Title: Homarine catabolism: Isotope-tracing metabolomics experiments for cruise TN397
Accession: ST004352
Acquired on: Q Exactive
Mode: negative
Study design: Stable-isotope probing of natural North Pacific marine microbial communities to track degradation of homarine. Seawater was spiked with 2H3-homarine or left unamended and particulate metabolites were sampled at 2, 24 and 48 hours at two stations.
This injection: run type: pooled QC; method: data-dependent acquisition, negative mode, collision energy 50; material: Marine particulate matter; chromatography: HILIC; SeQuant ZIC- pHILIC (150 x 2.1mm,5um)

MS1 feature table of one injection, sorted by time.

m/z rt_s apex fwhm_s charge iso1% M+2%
80.9640 664 2.8e5 6 - - -
122.0349 664 1.1e5 3 - - -
61.0166 665 5.1e5 2 - - -
97.9720 665 7.2e4 24 - - -
122.0348 666 9.9e4 2 - - -
61.0173 666 3.6e5 1 - - -
122.0349 667 1.2e5 2 - - -
99.0188 667 1.1e5 4 - - -
91.0290 669 4.7e5 2 - - -
82.0399 669 3.2e5 9 - - -
95.0239 669 1.4e5 32 - - -
101.0233 669 1.1e5 17 - - -
122.0348 669 1.1e5 1 - - -
95.9790 670 3.9e5 22 - - -
88.0029 670 7.1e4 23 - - -
280.1040 670 1.2e5 8 - - -
99.0188 670 1.1e5 3 - - -
61.0164 671 3.8e5 2 - - -
122.0349 671 9.6e4 2 - - -
122.0348 673 1.0e5 1 - - -
91.0290 673 5.5e5 13 - - -
82.0399 673 3.2e5 7 - - -
289.0419 673 9.5e4 10 - - -
312.1304 674 1.4e5 10 1 15 -
61.9959 674 2.0e5 5 - - -
93.0334 674 1.3e5 18 - - -
72.9919 674 7.5e4 12 - - -
122.0349 674 9.9e4 2 - - -
80.9640 674 2.7e5 4 - - -
91.0209 674 1.7e5 29 - - -
85.0283 675 2.2e5 15 - - -
535.1522 675 9.3e4 5 1 21 -
76.9868 675 1.1e5 1 - - -
61.1149 676 1.5e5 2 - - -
331.1150 676 1.5e5 7 1 13 -
122.0349 676 1.1e5 2 - - -
61.0015 676 8.3e4 2 - - -
131.0453 676 7.5e4 2 - - -
178.0364 677 9.3e4 9 - - -
122.0349 677 8.9e4 1 - - -
173.0449 678 1.6e5 9 1 16 -
145.0687 678 7.3e4 7 - - -
61.0167 678 3.9e5 1 - - -
99.0188 678 1.1e5 12 - - -
61.0006 678 2.1e5 8 - - -
195.0506 679 1.6e5 8 - - -
131.0452 679 1.8e5 3 - - -
61.0167 679 3.3e5 2 - - -
61.0173 680 2.5e5 3 - - -
122.0349 680 1.0e5 2 - - -
127.0503 680 9.8e4 9 - - -
88.0392 680 2.7e5 9 - - -
61.0166 681 4.7e5 2 - - -
131.0453 681 2.2e5 5 - - -
61.0015 683 7.2e4 3 - - -
122.0349 684 9.9e4 4 - - -
114.0186 684 7.5e4 22 - - -
115.0390 684 1.9e5 11 - - -
61.1149 686 1.2e5 1 - - -
113.0345 686 7.1e4 66 - - -
91.0290 686 4.8e5 2 - - -
82.0399 686 3.0e5 16 - - -
61.0165 687 4.6e5 3 - - -
99.0188 687 1.0e5 4 - - -
61.0171 687 5.4e5 3 - - -
243.0987 687 9.5e4 11 - - -
99.0188 689 1.0e5 3 - - -
95.0239 689 1.3e5 10 - - -
91.0290 690 4.7e5 5 - - -
132.9833 690 1.4e5 19 - - -
61.0170 691 4.8e5 1 - - -
99.0187 691 9.9e4 1 - - -
71.0126 692 2.8e5 10 - - -
122.0319 693 1.0e5 8 - - -
157.1226 693 8.2e4 220 - - -
318.0961 694 3.0e5 11 - - -
104.0341 694 1.7e5 3 - - -
161.0448 694 9.2e4 16 - - -
256.0956 695 7.3e4 11 - - -
104.0342 695 3.0e5 5 - - -
214.0483 696 5.3e5 7 - - -
171.0057 696 3.0e5 11 - - -
197.0215 696 8.0e4 10 - - -
91.0290 697 4.8e5 5 - - -
154.9465 698 4.9e5 10 - - -
173.9568 698 1.8e5 10 1 14 -
96.9836 699 1.7e5 18 - - -
82.0399 699 3.0e5 5 - - -
122.0349 699 1.3e5 16 - - -
174.9541 699 1.2e5 11 - - -
134.9596 699 1.9e5 20 - - -
188.0559 699 1.4e5 12 - - -
232.9245 700 1.5e5 9 - - -
61.0174 700 3.2e5 1 - - -
147.0290 700 1.1e5 14 - - -
78.9657 700 8.5e4 13 - - -
310.9022 700 8.4e4 5 - - -
77.9684 700 8.2e4 16 - - -
346.0560 701 1.2e5 15 - - -
210.9313 701 3.1e5 10 - - -
286.9122 701 1.2e5 7 - - -
135.9441 701 8.4e4 37 - - -
209.9338 702 9.0e4 8 - - -
235.9535 702 1.1e5 20 - - -
122.0349 702 1.6e5 4 - - -
133.0509 702 1.6e5 7 - - -
131.0354 702 1.5e5 1 - - -
255.2331 702 1.0e5 152 - - -
107.0354 703 4.6e5 2 - - -
148.0507 703 1.2e5 2 - - -
320.0113 704 1.6e5 14 - - -
122.0348 705 1.2e5 1 - - -
115.0390 705 9.4e4 76 - - -
181.0136 705 1.1e5 14 - - -
91.0290 705 5.1e5 3 - - -
105.0447 705 2.0e5 41 - - -
148.0506 705 1.2e5 5 - - -
90.0086 705 1.1e5 4 - - -
108.0192 705 7.5e4 19 - - -
61.0173 707 3.4e5 2 - - -
82.0399 707 3.6e5 24 1 4 -
92.0242 707 3.6e5 24 - - -
68.0129 707 3.3e5 25 - - -
82.0286 707 2.5e5 45 - - -
81.0446 707 2.2e5 40 - - -
86.0236 707 2.0e5 89 - - -
123.0553 707 1.7e5 81 - - -
66.0085 707 1.5e5 3 - - -
122.0348 707 1.4e5 1 - - -
99.0188 707 1.3e5 20 - - -
65.9973 707 1.2e5 5 - - -
76.9868 707 1.1e5 1 - - -
61.0006 708 2.9e5 17 - - -
61.1150 708 1.7e5 2 - - -
103.0582 708 7.2e4 13 - - -
211.0374 708 2.1e5 11 - - -
61.0015 709 1.1e5 2 - - -
122.0348 710 1.3e5 2 - - -
92.0495 710 9.4e4 81 - - -
115.0754 710 1.9e5 138 - - -
315.0688 710 8.9e4 10 - - -
80.9640 711 2.8e5 4 - - -
91.0290 712 4.9e5 1 - - -
90.0086 712 1.0e5 15 - - -
186.0253 712 2.4e5 18 - - -
91.0209 712 1.7e5 69 - - -
168.0271 712 1.3e5 14 - - -
121.0397 713 7.1e4 22 - - -
74.0235 713 2.9e5 15 - - -
91.0290 713 4.5e5 3 - - -
94.9307 715 7.8e4 4 - - -
194.9965 715 1.0e5 14 - - -
61.0174 715 3.6e5 2 1 5 -
87.0076 715 1.2e5 263 - - -
131.0352 715 1.0e5 3 - - -
61.9959 716 2.5e5 170 - - -
112.9981 716 9.4e4 48 - - -
61.0166 717 5.2e5 3 - - -
91.0290 718 4.6e5 2 - - -
61.0174 718 3.7e5 4 - - -
122.0348 718 1.0e5 1 - - -
122.0349 718 1.3e5 2 - - -
96.9837 719 9.1e4 35 - - -
122.0349 721 1.2e5 2 - - -
128.0343 722 2.2e5 3 - - -
87.0440 723 2.1e5 193 - - -
80.9640 723 3.0e5 20 - - -
93.0334 723 1.5e5 155 - - -
100.9845 723 8.1e4 194 - - -
131.0341 723 1.5e5 14 - - -
61.0173 724 2.9e5 1 - - -
91.0290 726 5.5e5 9 - - -
132.0557 726 3.9e5 34 - - -
105.0447 726 2.1e5 9 - - -
122.0349 726 1.3e5 5 - - -
90.0086 726 1.1e5 5 - - -
121.0509 726 1.7e5 39 - - -
61.0166 727 3.8e5 3 - - -
91.0290 728 5.4e5 3 - - -
99.0188 728 1.3e5 8 - - -
61.1149 728 1.3e5 1 - - -
82.0399 728 3.1e5 6 - - -
122.0349 728 1.2e5 3 - - -
132.0292 729 2.6e5 3 - - -
341.1091 729 2.7e5 11 - - -
61.1149 730 1.1e5 3 - - -
61.0167 731 4.3e5 2 - - -
131.0349 732 9.1e4 2 - - -
160.0607 732 1.5e5 11 - - -
122.0349 733 1.2e5 2 - - -
131.0816 733 7.6e4 10 - - -
61.0173 733 3.5e5 3 - - -
131.0351 733 9.6e4 1 - - -
92.0242 734 3.6e5 25 - - -
82.0399 734 3.2e5 3 - - -
99.0188 734 1.3e5 4 - - -
66.0084 734 9.7e4 7 - - -
114.0186 735 7.9e4 85 - - -
61.0014 735 1.0e5 2 - - -
105.0447 735 2.1e5 20 - - -
131.0352 735 1.7e5 4 - - -
122.0349 735 1.3e5 3 - - -
96.0556 735 8.7e4 57 - - -
123.0553 736 1.8e5 88 - - -
61.1149 736 1.2e5 5 - - -
61.0172 736 3.8e5 3 - - -
99.0188 737 1.3e5 9 - - -
88.0392 738 2.5e5 12 - - -
88.0029 738 7.3e4 83 - - -
131.0351 738 1.0e5 1 - - -
172.0096 739 8.3e4 11 - - -
122.0349 739 1.1e5 3 - - -
80.9640 741 3.0e5 10 - - -
80.9156 742 2.1e5 2 - - -
61.0173 743 3.9e5 1 - - -
61.1149 743 1.2e5 3 - - -
132.0557 743 4.6e5 6 - - -
92.0242 743 3.2e5 3 - - -
86.0235 743 2.0e5 25 - - -
122.0349 743 1.6e5 4 - - -
130.0400 743 1.6e5 18 - - -
121.0396 743 8.0e4 5 - - -
125.0346 743 7.6e4 19 - - -
92.0242 745 4.2e5 35 - - -
81.0446 745 2.5e5 22 - - -
66.0085 745 1.9e5 3 - - -
122.0349 745 1.8e5 4 - - -
110.0349 745 1.8e5 25 - - -
107.0433 745 1.7e5 19 - - -
124.0506 745 1.6e5 137 - - -
98.0236 745 1.3e5 112 - - -
76.9868 745 1.0e5 1 - - -
132.0292 746 3.6e5 4 - - -
94.9307 746 7.5e4 2 - - -
61.0173 746 5.4e5 2 1 3 3
61.0174 746 2.2e5 1 - - -
99.0188 747 1.1e5 3 - - -
88.0392 747 1.0e5 11 - - -
80.9640 747 2.6e5 6 - - -
61.1150 748 1.4e5 2 - - -
61.0165 748 4.0e5 1 - - -
61.0174 750 4.5e5 2 - - -
121.0509 750 4.2e5 3 - - -
145.0511 750 3.1e5 4 - - -
80.9156 750 2.7e5 4 - - -
131.0354 750 2.3e5 4 - - -
133.0509 750 2.1e5 4 - - -
134.0350 750 1.8e5 17 - - -
118.0400 750 1.7e5 11 1 6 -
189.0777 750 7.5e4 5 - - -
149.0460 750 7.3e4 12 - - -
108.0192 750 1.2e5 4 - - -
61.0167 751 4.8e5 3 - - -
171.0669 751 1.4e5 4 - - -
157.0511 751 1.2e5 5 - - -
61.0168 751 2.6e5 3 - - -
82.0399 752 4.3e5 53 1 5 -
120.0556 752 2.7e5 19 1 8 11
122.0349 752 2.0e5 4 - - -
107.0240 752 1.4e5 18 - - -
135.0667 752 7.4e4 3 - - -
84.0192 752 7.3e4 5 - - -
146.0714 752 7.3e4 4 - - -
105.0447 752 2.3e5 12 - - -
78.9177 752 2.2e5 4 - - -
90.0086 752 1.3e5 5 - - -
163.0617 752 1.6e5 5 - - -
159.0668 752 1.4e5 5 - - -
175.0619 752 9.8e4 4 - - -
162.0665 752 9.0e4 4 - - -
108.0556 752 8.0e4 4 - - -
136.0507 752 2.2e5 25 - - -
147.0667 752 1.5e5 4 - - -
143.1068 754 8.6e4 149 - - -
80.9640 754 2.9e5 9 - - -
132.9833 754 2.4e5 35 - - -
101.0596 754 1.4e5 149 - - -
122.0349 754 1.3e5 3 - - -
81.0446 755 2.1e5 4 - - -
76.9902 755 2.1e5 53 - - -
61.0173 755 3.3e5 2 - - -
76.9688 756 3.7e5 48 - - -
99.0188 757 1.3e5 14 - - -
122.0348 758 1.3e5 3 - - -
80.9640 760 2.8e5 2 - - -
105.0447 761 2.3e5 5 - - -
120.0556 761 2.1e5 27 - - -
122.0349 761 1.3e5 6 - - -
80.9640 762 2.7e5 4 - - -
108.0192 763 8.5e4 10 - - -
81.0446 763 2.3e5 22 - - -
147.0290 763 3.3e5 16 - - -
61.0170 764 4.6e5 1 1 4 3
140.9646 764 7.5e4 64 - - -
129.0183 764 7.3e4 11 - - -
80.9640 765 2.8e5 8 - - -
73.0283 765 1.9e5 29 - - -
171.0057 766 2.3e5 18 - - -
112.9981 766 8.5e4 38 - - -
92.0494 767 8.0e4 44 - - -
122.0348 767 1.1e5 2 - - -
91.0209 767 1.5e5 5 - - -
61.1149 767 1.3e5 4 - - -
122.0348 768 1.1e5 2 - - -
132.0557 769 3.7e5 7 - - -
76.9868 769 9.0e4 1 - - -
76.9901 770 2.3e5 10 - - -
91.0209 770 1.6e5 16 - - -
61.0173 770 2.8e5 2 - - -
167.9965 770 1.0e5 9 - - -
122.0348 771 1.2e5 1 - - -
61.0173 771 4.0e5 1 - - -
105.0447 772 2.1e5 13 - - -
122.0349 772 1.5e5 3 - - -
61.0166 772 5.4e5 2 - - -
99.0188 773 1.3e5 21 - - -
80.9640 773 2.7e5 3 - - -
145.0133 773 3.0e5 10 1 8 -
101.0233 773 1.4e5 14 - - -
61.0172 777 3.4e5 2 - - -
115.0390 779 7.4e4 30 - - -
122.0348 780 1.1e5 1 - - -
341.1092 780 7.2e4 11 - - -
177.0398 781 1.9e5 10 1 7 -
122.0348 781 1.1e5 2 - - -
105.0447 782 1.9e5 16 - - -
80.9640 783 2.7e5 11 - - -
99.0188 783 1.2e5 13 - - -
61.0011 783 1.1e5 3 - - -
61.0172 783 3.7e5 1 - - -
132.0557 783 3.5e5 9 - - -
122.0349 783 1.2e5 2 - - -
61.1149 784 1.1e5 6 - - -
61.0174 785 2.0e5 1 - - -
107.0355 785 3.0e5 1 - - -
122.0348 785 1.1e5 1 - - -
81.0446 786 1.9e5 11 - - -
108.0192 787 8.1e4 16 - - -
61.0167 787 3.9e5 1 - - -
96.0555 787 7.7e4 8 - - -
61.0172 787 3.6e5 1 - - -
61.1149 788 1.1e5 2 - - -
122.0349 789 1.2e5 3 - - -
132.9833 790 2.9e5 33 - - -
91.0290 791 5.3e5 7 - - -
92.0242 791 2.4e5 2 - - -
122.0349 791 1.2e5 2 - - -
80.9640 792 2.7e5 9 - - -
82.0286 792 2.3e5 10 - - -
81.0446 792 2.0e5 5 - - -
125.0346 792 7.2e4 10 - - -
61.0168 793 3.4e5 3 - - -
95.9790 793 2.2e5 59 - - -
105.0447 793 1.7e5 1 - - -
132.0557 795 4.1e5 15 - - -
92.0242 795 3.5e5 9 - - -
82.0399 795 3.2e5 13 - - -
82.0286 795 2.3e5 7 - - -
105.0447 795 2.3e5 6 - - -
86.0235 795 1.9e5 36 - - -
108.0192 795 9.3e4 5 - - -
61.0174 795 2.1e5 1 - - -
165.0186 798 5.0e5 9 - - -
61.0167 798 3.9e5 2 - - -
80.9640 798 2.9e5 12 - - -
121.0285 798 1.8e5 13 - - -
61.0174 799 2.6e5 2 - - -
99.0188 799 1.2e5 5 - - -
76.9901 799 2.6e5 37 - - -
132.9833 800 3.0e5 6 - - -
122.0349 800 1.6e5 8 - - -
85.0283 800 7.1e4 27 - - -
122.0349 800 1.3e5 2 - - -
61.1149 801 1.2e5 2 - - -
82.0399 802 2.7e5 2 - - -
89.0232 802 1.2e5 24 - - -
121.0285 802 1.3e5 59 - - -
122.0349 803 1.2e5 2 - - -
61.0166 804 4.0e5 1 - - -
91.0209 805 1.6e5 20 - - -
82.0286 805 2.2e5 7 - - -
86.0235 805 1.8e5 5 - - -
105.0447 805 1.9e5 5 - - -
115.0753 805 1.6e5 10 - - -
105.0447 806 1.6e5 1 - - -
61.0165 807 3.9e5 1 - - -
61.0173 807 2.6e5 1 - - -
92.0242 807 3.1e5 5 - - -
122.0349 807 1.3e5 2 - - -
86.0235 808 1.9e5 2 - - -
99.0188 808 1.3e5 8 - - -
132.0557 809 3.6e5 2 - - -
61.0174 809 2.1e5 2 - - -
101.0596 809 1.3e5 14 - - -
103.0025 809 3.1e5 7 - - -
80.9640 809 2.9e5 13 - - -
115.0026 810 1.1e5 15 - - -
61.0011 811 1.5e5 2 - - -
140.9646 811 7.2e4 39 - - -
61.1150 811 1.2e5 2 - - -
